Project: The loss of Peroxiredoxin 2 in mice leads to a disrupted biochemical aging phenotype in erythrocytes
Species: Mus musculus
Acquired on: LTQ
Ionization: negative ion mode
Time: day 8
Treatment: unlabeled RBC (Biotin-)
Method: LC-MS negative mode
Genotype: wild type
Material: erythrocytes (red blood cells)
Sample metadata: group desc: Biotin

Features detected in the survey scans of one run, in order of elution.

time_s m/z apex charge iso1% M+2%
386 120.4 8.4e3 - - -
386 325.8 2.1e3 - - -
386 272.1 2.0e3 - - -
386 782.6 1.7e3 - - -
386 292.1 1.6e3 - - -
386 447.6 1.5e3 - - -
386 421.8 1.5e3 - - -
386 392.9 1.5e3 - - -
386 374.0 1.5e3 - - -
386 502.2 1.2e3 - - -
386 316.6 1.1e4 - - -
386 315.4 4.8e3 - - -
386 160.2 3.9e3 - - -
386 365.2 3.5e3 - - -
386 378.6 2.4e3 - - -
386 298.4 2.4e3 - - -
386 340.8 2.3e3 - - -
386 469.8 2.3e3 - - -
386 366.1 2.0e3 - - -
386 512.6 1.9e3 1 48 -
386 507.0 1.6e3 - - -
386 493.8 1.3e3 - - -
386 597.0 1.3e3 - - -
386 454.8 1.3e3 - - -
386 607.2 1.2e3 - - -
386 586.2 1.1e3 - - -
386 616.9 1.1e3 - - -
387 130.2 1.4e4 - - -
387 116.2 8.3e3 - - -
387 300.2 8.0e3 - - -
387 195.0 7.8e3 - - -
387 320.6 7.2e3 1 22 21
387 342.6 2.1e3 - - -
387 263.0 1.9e3 - - -
387 335.8 1.9e3 - - -
387 305.2 1.8e3 - - -
387 349.0 1.8e3 - - -
387 458.7 1.7e3 - - -
387 463.2 1.3e3 - - -
387 556.4 1.3e3 - - -
387 422.4 1.2e3 - - -
387 284.3 1.0e4 - - -
387 194.3 5.2e3 - - -
387 338.5 4.8e3 - - -
387 326.8 4.8e3 - - -
387 314.5 4.6e3 - - -
387 302.4 4.0e3 - - -
387 196.1 3.1e3 - - -
387 270.3 3.0e3 - - -
387 372.8 2.7e3 - - -
387 266.4 2.2e3 - - -
387 262.2 2.0e3 - - -
387 304.2 1.9e3 - - -
387 323.5 1.5e3 - - -
387 537.1 1.5e3 - - -
387 425.9 1.2e3 - - -
387 625.9 1.1e3 - - -
388 330.2 1.9e3 - - -
388 552.7 1.5e3 1 41 -
388 343.9 1.2e3 - - -
388 326.4 3.0e3 - - -
388 325.1 2.7e3 - - -
388 220.2 2.0e3 - - -
388 380.1 2.0e3 - - -
388 532.4 1.8e3 - - -
388 539.5 1.5e3 - - -
388 758.8 1.3e3 - - -
388 331.8 1.2e3 - - -
388 395.5 1.2e3 - - -
389 689.8 1.5e3 - - -
389 352.3 1.4e3 - - -
389 414.6 1.3e3 - - -
389 385.3 1.2e3 - - -
389 156.4 3.0e3 - - -
389 262.2 1.9e3 - - -
389 310.6 1.3e3 - - -
389 453.6 1.3e3 - - -
389 418.4 1.7e3 - - -
389 596.2 1.3e3 - - -
389 427.0 1.3e3 - - -
390 250.3 3.2e3 - - -
390 265.0 1.6e3 - - -
390 374.9 1.4e3 - - -
390 476.3 1.1e3 - - -
390 540.8 1.1e3 - - -
390 404.4 1.4e3 - - -
390 491.4 1.2e3 - - -
390 381.0 1.2e3 - - -
390 457.7 1.2e3 - - -
391 206.4 3.2e3 - - -
391 349.8 1.5e3 - - -
391 749.6 1.4e3 - - -
391 440.6 1.2e3 - - -
391 660.3 1.1e3 - - -
391 288.5 2.4e3 - - -
392 212.2 7.3e3 - - -
392 515.2 1.2e3 - - -
392 442.4 1.2e3 - - -
392 512.4 1.1e3 - - -
392 407.2 1.1e3 - - -
392 251.3 3.8e3 - - -
392 372.5 1.9e3 - - -
392 266.5 1.8e3 - - -
392 292.3 1.4e3 - - -
392 431.3 1.4e3 - - -
392 272.3 1.2e3 - - -
392 313.3 1.9e3 - - -
392 260.9 1.8e3 - - -
392 350.3 1.4e3 - - -
392 341.0 1.2e3 - - -
392 434.3 1.2e3 - - -
392 459.5 1.1e3 - - -
392 500.2 1.1e3 - - -
392 488.8 1.1e3 - - -
393 327.9 1.8e3 - - -
393 291.2 1.3e3 - - -
393 589.0 1.3e3 - - -
393 332.3 1.2e3 - - -
394 315.2 2.0e3 - - -
394 224.1 1.5e3 - - -
394 339.0 1.2e3 - - -
395 263.1 1.3e3 - - -
395 360.8 1.2e3 - - -
395 363.5 2.1e3 - - -
396 313.7 1.9e3 - - -
396 246.0 7.4e3 - - -
396 305.1 1.2e3 - - -
397 287.3 3.6e3 - - -
397 351.5 2.5e3 - - -
397 204.1 2.3e3 - - -
397 350.6 2.2e3 - - -
397 330.0 2.4e3 - - -
397 296.4 1.3e3 - - -
397 347.3 1.2e3 - - -
398 272.7 2.8e3 - - -
398 325.0 1.6e3 - - -
398 236.5 1.1e3 - - -
399 216.3 2.9e3 - - -
399 218.3 2.5e3 - - -
399 348.8 1.4e3 - - -
399 379.4 1.3e3 - - -
399 302.8 2.2e3 - - -
399 288.1 1.7e3 - - -
399 341.0 1.4e3 - - -
400 268.0 1.1e3 - - -
400 363.0 1.4e3 - - -
401 331.6 1.5e3 - - -
401 332.8 1.4e3 - - -
401 373.3 1.3e3 - - -
403 229.2 4.1e3 - - -
403 315.6 1.9e3 - - -
403 258.5 2.8e3 - - -
403 313.2 1.3e3 - - -
403 372.6 1.3e3 - - -
404 272.0 1.2e3 - - -
404 328.3 1.5e3 - - -
404 311.4 1.4e3 - - -
404 302.3 1.3e3 - - -
405 380.0 1.2e3 - - -
405 268.4 1.7e3 - - -
406 338.8 2.0e3 - - -
406 224.1 1.6e3 - - -
406 382.7 1.2e3 - - -
406 287.3 2.4e3 - - -
407 330.4 1.6e3 - - -
407 294.4 1.1e3 - - -
407 273.5 1.3e3 - - -
408 351.1 3.1e3 - - -
409 316.5 2.8e3 - - -
409 274.5 2.7e3 - - -
409 262.4 1.6e3 - - -
410 285.4 1.4e3 - - -
411 328.8 1.6e3 - - -
412 298.7 2.1e3 - - -
412 363.2 1.3e3 - - -
412 294.6 1.2e3 - - -
412 293.1 1.2e3 - - -
413 100.3 5.3e3 - - -
413 258.3 1.5e3 - - -
413 314.8 1.5e3 - - -
413 350.4 1.1e3 - - -
414 244.5 2.1e3 - - -
415 326.6 1.1e3 - - -
415 273.0 1.4e3 - - -
416 264.3 1.4e3 - - -
416 329.4 1.2e3 - - -
417 275.2 1.5e3 - - -
417 298.3 1.3e3 - - -
418 274.3 1.8e3 - - -
418 407.1 1.3e3 - - -
419 120.3 4.4e3 - - -
419 326.9 1.2e3 - - -
420 363.2 1.3e3 - - -
421 338.8 1.9e3 - - -
421 286.7 1.8e3 - - -
423 240.1 1.2e3 - - -
424 274.0 1.7e3 - - -
424 327.0 1.3e3 - - -
424 390.5 1.3e3 - - -
424 330.0 1.3e3 - - -
